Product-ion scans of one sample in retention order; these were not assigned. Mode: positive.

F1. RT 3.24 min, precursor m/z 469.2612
mzs = [337.130,307.059,317.098,379.136,338.040,174.967,451.130,400.960]
intensities = [100,22,18,8,7,5,4,2]

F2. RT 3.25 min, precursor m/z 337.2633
mzs = [175.022,319.065,276.896,246.984,220.135,204.976,271.204,234.801,291.105,244.953,138.840,263.116,185.019,293.282,275.107,217.155,187.133,278.080,284.002]
intensities = [100,34,30,12,8,8,7,6,5,5,5,4,3,3,3,2,2,2,2]

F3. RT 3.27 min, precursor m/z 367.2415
mzs = [204.999,202.950,184.952,187.013,204.013,185.883,349.062,307.075,277.096,303.207,318.962,311.187,339.228]
intensities = [100,89,60,49,28,25,9,8,8,6,4,3,2]

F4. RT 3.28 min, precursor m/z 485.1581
mzs = [365.248,353.098,467.206,323.123,439.216,411.323,335.154,305.259,455.473,303.144,361.730,370.140,425.284,259.915,321.182,269.761,277.223,348.704,286.959,448.064,449.040]
intensities = [100,47,29,17,17,13,11,9,8,7,6,6,5,5,4,3,3,2,2,2,2]

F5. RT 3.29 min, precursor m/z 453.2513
mzs = [321.081,307.138,291.096,317.172,379.208,435.154,322.150,395.183,363.143,423.262,405.101,335.254,159.005]
intensities = [100,17,16,15,10,10,7,7,6,5,4,3,2]

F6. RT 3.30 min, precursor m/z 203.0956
mzs = [185.058,161.033,175.071,142.957,147.100,173.015,182.886,187.079,132.922,131.000,106.972,118.972,108.925,113.888,105.097,94.908,112.930,182.003,191.876,187.884,156.981]
intensities = [100,57,43,26,9,9,7,6,5,5,5,4,4,4,3,3,2,2,2,2,2]

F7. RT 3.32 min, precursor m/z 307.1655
mzs = [289.135,276.922,246.967,217.054,241.065,185.062,271.035,235.020,211.225,252.929,228.925,205.127,275.043,261.150,189.043,243.011,143.891,174.801,259.045,144.929,110.979,201.930]
intensities = [100,68,31,28,26,20,18,13,11,10,9,9,8,8,8,7,6,6,5,5,5,5]

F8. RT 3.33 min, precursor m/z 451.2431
mzs = [433.297,421.147,319.057,391.158,377.027,289.143,370.168,422.233,335.194,434.260,317.241,361.178,280.135,305.158,393.252,271.100,245.111,301.183]
intensities = [100,58,31,27,17,10,9,8,7,6,5,4,4,4,3,2,2,2]

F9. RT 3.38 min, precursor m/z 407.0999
mzs = [275.022,245.203,389.253,317.215,326.127,243.893,255.110,375.160,349.041,347.004,371.187,305.051,281.100,227.005,357.938,185.062,329.153,376.918,289.208,290.014,174.928]
intensities = [100,27,21,14,8,6,4,4,4,4,3,3,3,3,3,3,3,2,2,2,2]

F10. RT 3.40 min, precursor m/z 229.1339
mzs = [141.967,211.111,182.942,172.928,169.998,200.889,197.047,169.084,126.144,113.952,157.010]
intensities = [100,16,8,7,7,7,4,4,3,3,3]

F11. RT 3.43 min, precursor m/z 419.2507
mzs = [287.172,333.046,401.155,317.159,275.171,335.332,345.304,387.239,361.154,239.215,256.961,295.237,404.438,288.152,319.259,330.112,293.273,206.902,265.161,397.121,383.207,150.978]
intensities = [100,79,27,24,11,7,6,6,5,5,4,3,3,3,3,3,3,3,2,2,2,2]

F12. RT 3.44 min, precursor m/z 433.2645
mzs = [301.076,396.948,337.007,271.063,306.846,252.953,277.090,401.316,415.293,335.029,416.401,371.100,317.172,336.366,333.161,349.037,379.048,302.323,274.870,234.889,343.201,403.264]
intensities = [100,85,24,18,16,13,13,12,11,9,8,7,7,6,4,4,3,3,3,3,3,3]

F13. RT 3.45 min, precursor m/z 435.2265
mzs = [303.095,317.137,289.128,140.922,417.285,273.149,397.116,377.195,336.865,335.068,306.690,399.135,405.220,375.070]
intensities = [100,29,24,18,18,12,10,7,5,4,4,4,3,2]

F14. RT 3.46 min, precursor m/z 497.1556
mzs = [479.381,335.202,317.164,437.250,365.139,478.717,453.421,307.211,449.197,435.205,452.790,461.290,467.131,305.154,465.152,202.995,439.125,347.187,407.246,488.382,443.344,387.286]
intensities = [100,67,64,58,31,21,19,13,11,11,10,10,9,8,8,7,6,6,5,5,5,5]

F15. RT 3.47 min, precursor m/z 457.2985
mzs = [439.231,387.353,277.150,279.182,295.260,325.203,345.208,369.164,273.043,440.330,421.171,259.189,337.077,202.908,435.156,207.160,425.275,383.282,399.171,267.222,201.000,367.333]
intensities = [100,82,61,45,37,22,17,17,15,10,9,7,6,6,5,5,5,4,4,4,4,4]

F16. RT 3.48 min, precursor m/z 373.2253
mzs = [356.968,203.081,355.282,211.147,192.933,184.977,341.118,337.262,327.150,268.929,329.181,301.014,289.133,311.095,325.285,200.978,324.314,345.153,315.218,332.124,343.249,299.071]
intensities = [100,84,46,26,21,16,13,9,8,8,7,6,6,5,5,5,4,4,4,4,4,4]

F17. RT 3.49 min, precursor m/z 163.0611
mzs = [144.858,130.913,134.916,120.869,104.961,118.875,132.903,81.025,102.937,147.996,93.043]
intensities = [100,86,53,20,15,12,6,4,4,3,2]

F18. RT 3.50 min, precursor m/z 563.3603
mzs = [401.249,366.127,515.316,545.302,365.339,367.252,383.364,402.213,505.334,527.402,546.387,443.315,533.373,351.095,516.317,353.145,379.109]
intensities = [100,19,19,17,12,8,8,7,5,5,4,4,4,4,3,2,2]

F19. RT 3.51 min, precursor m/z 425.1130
mzs = [293.060,407.156,263.174,381.120,365.270,389.123,335.175,395.341,402.839,393.434,305.160,183.193,379.232,333.133,199.129,336.941,351.223,382.032,361.085,339.152,408.087,157.083]
intensities = [100,37,35,31,17,15,14,13,10,8,8,8,7,7,6,6,5,5,5,5,5,4]

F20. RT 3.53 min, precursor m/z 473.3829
mzs = [293.134,311.309,455.263,356.212,369.213,401.302,295.156,341.094,415.136,335.048,387.335,443.295,383.238,427.232,437.205,423.519,402.872,429.411,399.031,281.271,413.452,303.096]
intensities = [100,79,76,70,49,29,21,17,12,12,12,10,10,9,9,9,8,8,7,7,6,6]

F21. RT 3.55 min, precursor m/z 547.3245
mzs = [385.297,350.044,401.200,529.454,499.229,528.797,397.116,511.257,351.168,485.378,517.069,515.175,415.258,336.155,363.181,509.219,367.367,347.101,493.457,445.186,423.027,532.489]
intensities = [100,72,63,53,44,28,26,24,21,21,20,18,15,14,14,13,13,13,11,10,10,8]

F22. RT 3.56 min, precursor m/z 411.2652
mzs = [353.214,393.245,231.115,249.033,367.221,411.263,202.953,305.034,365.095,375.339,327.406,321.104,237.073,342.421,381.299,244.998,261.201,378.950,322.361,394.112,303.680,369.095]
intensities = [100,35,16,11,10,7,7,6,5,5,4,4,4,4,4,3,3,3,3,2,2,2]

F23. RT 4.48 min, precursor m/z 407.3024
mzs = [275.196,317.227,276.145,245.007,389.036,364.013,359.246]
intensities = [100,12,8,7,6,2,2]

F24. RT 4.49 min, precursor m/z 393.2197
mzs = [261.119,375.261,361.197,317.126,262.258,302.976,231.176,307.347,349.163,274.874]
intensities = [100,14,7,7,6,3,2,2,2,2]

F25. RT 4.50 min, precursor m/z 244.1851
mzs = [172.035,226.020,155.877,154.060,165.940,135.965,147.902,208.006,137.981,83.898,95.909,184.004,227.110,173.145,145.148,198.013,181.992,131.014,223.227,97.941,156.964,216.089]
intensities = [100,75,52,45,41,24,24,11,10,10,9,7,6,6,5,5,5,4,3,3,3,2]

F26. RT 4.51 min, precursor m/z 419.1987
mzs = [287.079,333.084,335.103,401.243,329.189,317.042,257.131,288.220,404.748,359.391,387.420]
intensities = [100,50,11,11,6,3,3,3,2,2,2]

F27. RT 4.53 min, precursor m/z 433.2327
mzs = [301.118,335.101,401.331,302.149,317.297,271.203,415.142,343.223,369.244,259.013,312.977]
intensities = [100,10,10,8,5,5,4,3,2,2,2]

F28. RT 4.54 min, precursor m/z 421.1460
mzs = [317.075,289.158,403.084,361.174,335.076,259.074,275.198,375.151,391.164,319.195,373.191,331.119,332.924]
intensities = [100,38,16,7,6,4,4,4,3,2,2,2,2]

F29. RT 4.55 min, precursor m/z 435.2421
mzs = [303.144,317.093,289.088,417.235,377.147,273.198,335.104,331.134,405.121,275.076,345.078,418.273,301.258,375.205,391.192,287.288,245.131,261.254,399.220,368.749,389.014,403.401]
intensities = [100,99,52,34,30,30,25,14,13,9,8,6,6,6,4,4,4,3,3,3,3,2]

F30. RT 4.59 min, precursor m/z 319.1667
mzs = [156.988,301.055,273.098,289.119,259.269,275.319,203.131,245.070,215.210,287.184,184.977,257.008,235.063,207.079,276.259,204.948,215.818,187.091,139.017,231.930,310.131,176.863]
intensities = [100,71,62,33,26,16,12,11,9,8,8,6,5,4,3,3,3,3,2,2,2,2]

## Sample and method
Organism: Echinacea purpurea
MS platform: LTQ XL
Sample: material: cone extract
Project: Analysis of botanicals and botanical supplements by LC-MS/MS-based molecular networking: approaches for annotating plant metabolites and authentication
